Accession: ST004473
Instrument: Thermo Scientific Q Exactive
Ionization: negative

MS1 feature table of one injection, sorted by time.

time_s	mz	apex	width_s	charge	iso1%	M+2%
82	115.007	2.0e5	34	-	-	-
98	120.038	2.5e5	73	-	-	-
112	100.946	1.3e6	10	-	-	-
112	273.128	5.6e5	10	2	26	-
112	649.126	3.3e5	12	1	36	-
113	489.278	5.6e5	14	1	31	7
113	259.112	2.4e5	10	-	-	-
113	321.044	3.7e5	11	1	19	-
113	298.944	3.6e5	12	-	-	-
113	498.931	2.4e5	12	1	10	-
114	243.032	4.1e5	14	-	-	-
114	220.968	1.9e5	11	-	-	-
115	106.041	2.9e5	1	-	-	-
116	293.180	6.7e5	11	1	14	-
116	305.050	5.6e5	11	1	16	-
116	239.998	2.8e5	15	-	-	-
116	218.979	2.1e5	11	-	-	-
116	240.914	1.5e6	16	-	-	-
116	421.227	9.4e5	11	1	23	-
116	266.152	6.0e5	10	1	8	6
116	217.977	2.8e5	12	-	-	-
116	465.305	2.0e5	10	1	28	-
116	279.164	3.1e5	11	-	-	-
117	267.144	2.1e5	10	1	16	-
118	474.286	9.1e5	11	-	-	-
118	309.175	4.8e5	11	-	-	-
118	353.201	2.6e5	8	-	-	-
118	332.175	2.4e5	10	2	47	-
118	242.911	9.6e5	15	1	7	19
118	459.231	2.0e5	10	-	-	-
118	417.211	2.3e5	9	1	33	-
119	250.145	5.2e5	11	-	-	-
119	316.117	3.2e5	11	-	-	-
119	369.137	3.0e5	11	1	20	-
119	263.166	2.9e5	11	-	-	-
120	249.150	7.8e5	10	1	16	-
120	483.170	4.3e5	10	1	27	-
120	504.946	3.5e5	7	1	21	73
120	315.137	2.4e5	10	-	-	-
120	865.503	1.2e6	10	-	-	-
120	385.132	6.2e5	13	-	-	-
120	253.966	8.1e5	8	-	-	-
120	316.135	2.5e5	6	-	-	-
120	182.010	2.3e5	12	-	-	-
121	841.503	2.3e5	10	1	61	22
121	323.170	2.1e5	10	-	-	-
121	866.507	6.8e5	9	1	34	-
121	235.098	3.3e5	11	-	-	-
121	308.120	2.8e5	10	2	34	-
121	229.959	2.1e5	11	-	-	-
122	106.041	2.6e5	5	-	-	-
122	228.913	3.1e5	11	-	-	-
123	321.175	1.7e6	9	1	17	-
123	314.976	3.5e5	12	-	-	-
123	230.013	3.0e5	10	-	-	-
123	261.150	2.6e5	10	-	-	-
123	277.185	2.6e5	9	-	-	-
123	296.120	2.1e5	7	-	-	-
123	275.169	2.4e5	10	-	-	-
124	223.134	1.0e6	9	1	15	-
124	221.046	4.9e5	10	-	-	-
124	114.936	3.0e5	11	-	-	-
124	235.062	2.3e5	14	-	-	-
124	207.030	2.0e5	10	-	-	-
124	299.078	1.4e6	11	1	14	-
124	193.087	5.8e5	10	1	13	-
124	315.073	3.1e5	17	-	-	-
125	293.631	1.1e6	5	-	-	-
125	432.222	9.2e5	8	1	26	-
125	291.615	7.9e5	5	2	28	-
125	268.998	3.6e5	15	-	-	-
125	398.336	2.5e5	8	-	-	-
125	284.086	2.2e5	10	-	-	-
126	292.623	1.6e6	6	2	36	-
126	299.095	6.3e5	9	1	13	-
126	195.030	5.3e5	11	-	-	-
126	294.132	4.2e5	5	-	-	-
126	286.116	2.9e5	5	-	-	-
126	221.119	2.5e5	9	-	-	-
126	169.014	4.4e5	9	-	-	-
126	207.067	3.7e5	11	-	-	-
126	239.014	2.4e5	11	-	-	-
127	285.615	9.0e5	5	-	-	-
127	551.269	3.6e5	8	-	-	-
127	453.396	2.2e5	6	-	-	-
127	411.349	4.7e5	9	1	33	-
127	553.285	3.5e5	8	1	33	-
127	280.613	2.3e5	5	2	43	-
128	193.051	1.3e6	8	-	-	-
128	278.607	1.2e6	6	2	27	-
128	280.623	8.7e5	5	2	31	-
128	313.275	2.7e5	10	-	-	-
128	255.088	8.3e5	6	-	-	-
128	262.096	1.9e5	5	-	-	-
129	179.035	1.2e6	7	1	13	-
129	497.168	9.9e5	6	1	25	10
129	257.213	5.5e5	9	-	-	-
129	300.620	3.6e5	8	-	-	-
129	249.078	7.0e5	6	2	27	-
129	241.574	3.2e5	5	-	-	-
129	255.590	2.4e5	5	-	-	-
129	207.012	2.2e5	6	-	-	-
130	121.066	2.6e5	8	-	-	-
130	234.065	2.9e5	5	-	-	-
130	106.041	2.5e5	3	-	-	-
131	247.073	2.0e5	4	-	-	-
132	163.487	3.4e5	4	-	-	-
132	369.301	1.4e6	8	1	26	-
132	239.129	8.7e5	11	-	-	-
132	465.431	5.8e5	5	1	31	-
132	285.062	5.4e5	11	-	-	-
132	793.503	4.2e5	6	1	68	-
132	428.319	2.2e5	3	-	-	-
132	301.628	2.0e5	4	-	-	-
132	430.333	1.6e6	5	1	31	-
132	817.503	5.1e5	6	1	50	-
132	493.427	3.0e5	6	-	-	-
132	414.305	2.8e5	4	-	-	-
132	279.161	2.4e5	6	-	-	-
132	796.522	2.1e5	3	-	-	-
132	269.132	2.0e5	5	-	-	-
132	195.139	2.0e5	6	-	-	-
132	172.025	3.2e5	7	-	-	-
132	426.303	3.1e5	4	-	-	-
133	137.024	8.1e5	5	-	-	-
133	473.165	4.9e5	5	-	-	-
133	440.318	3.0e5	5	-	-	-
133	211.061	2.1e5	4	-	-	-
133	367.140	2.0e5	4	-	-	-
133	450.302	2.0e5	5	-	-	-
133	271.228	8.8e5	7	1	20	-
133	416.318	6.0e5	6	-	-	-
133	400.279	4.5e5	4	-	-	-
133	342.237	3.4e5	6	-	-	-
133	285.244	2.9e5	6	-	-	-
133	326.315	2.6e5	3	-	-	-
133	284.247	2.0e5	2	-	-	-
133	451.380	7.8e5	6	-	-	-
133	437.400	4.3e5	4	-	-	-
133	409.237	3.8e5	3	-	-	-
133	795.518	3.6e5	6	-	-	-
133	403.305	3.5e5	2	-	-	-
133	511.437	2.9e5	3	-	-	-
133	379.358	2.6e5	3	-	-	-
133	516.308	2.5e5	3	-	-	-
133	291.161	2.0e5	3	-	-	-
134	353.343	1.4e6	5	1	24	-
134	181.087	8.4e5	4	-	-	-
134	402.302	7.7e5	4	-	-	-
134	394.333	6.6e5	4	-	-	-
134	743.488	4.8e5	4	-	-	-
134	459.345	4.5e5	5	-	-	-
134	296.112	4.2e5	5	-	-	-
134	361.312	3.5e5	3	-	-	-
134	307.119	3.2e5	5	-	-	-
134	387.275	3.0e5	6	-	-	-
134	93.035	2.7e5	4	-	-	-
134	746.506	2.6e5	3	-	-	-
134	415.234	2.5e5	4	-	-	-
134	535.437	2.5e5	6	-	-	-
134	285.135	2.5e5	6	-	-	-
134	497.421	2.3e5	3	-	-	-
134	324.115	2.1e5	5	-	-	-
134	359.296	1.1e6	5	-	-	-
134	327.005	7.2e5	4	1	22	-
134	269.067	2.6e5	8	-	-	-
134	390.250	2.3e5	4	-	-	-
134	385.114	2.0e5	4	-	-	-
134	382.332	1.2e6	4	1	31	-
134	325.312	8.5e5	5	-	-	-
134	327.462	7.6e5	3	-	-	-
134	351.327	6.6e5	4	-	-	-
134	325.217	6.4e5	6	-	-	-
134	581.443	2.5e5	2	-	-	-
134	455.265	2.5e5	4	-	-	-
134	499.365	2.2e5	4	-	-	-
134	509.349	2.1e5	2	-	-	-
135	395.353	1.5e6	5	-	-	-
135	295.610	1.4e6	6	-	-	-
135	277.145	1.3e6	5	-	-	-
135	335.296	1.3e6	4	-	-	-
135	423.221	8.4e5	4	1	34	29
135	392.317	7.2e5	5	-	-	-
135	327.010	6.8e5	4	-	-	-
135	465.395	5.2e5	5	-	-	-
135	409.369	3.5e5	3	-	-	-
135	359.207	3.3e5	4	-	-	-
135	551.468	3.0e5	6	-	-	-
135	523.437	3.0e5	6	-	-	-
135	507.406	2.9e5	5	-	-	-
135	385.187	2.8e5	4	-	-	-
135	287.186	2.7e5	3	-	-	-
135	295.119	2.3e5	5	-	-	-
135	341.089	2.3e5	5	-	-	-
135	371.317	2.2e5	5	-	-	-
135	215.165	1.6e6	5	1	17	-
135	437.364	1.1e6	6	1	38	-
135	340.331	8.3e5	4	-	-	-
135	243.197	6.1e5	4	-	-	-
135	257.176	5.9e5	4	-	-	-
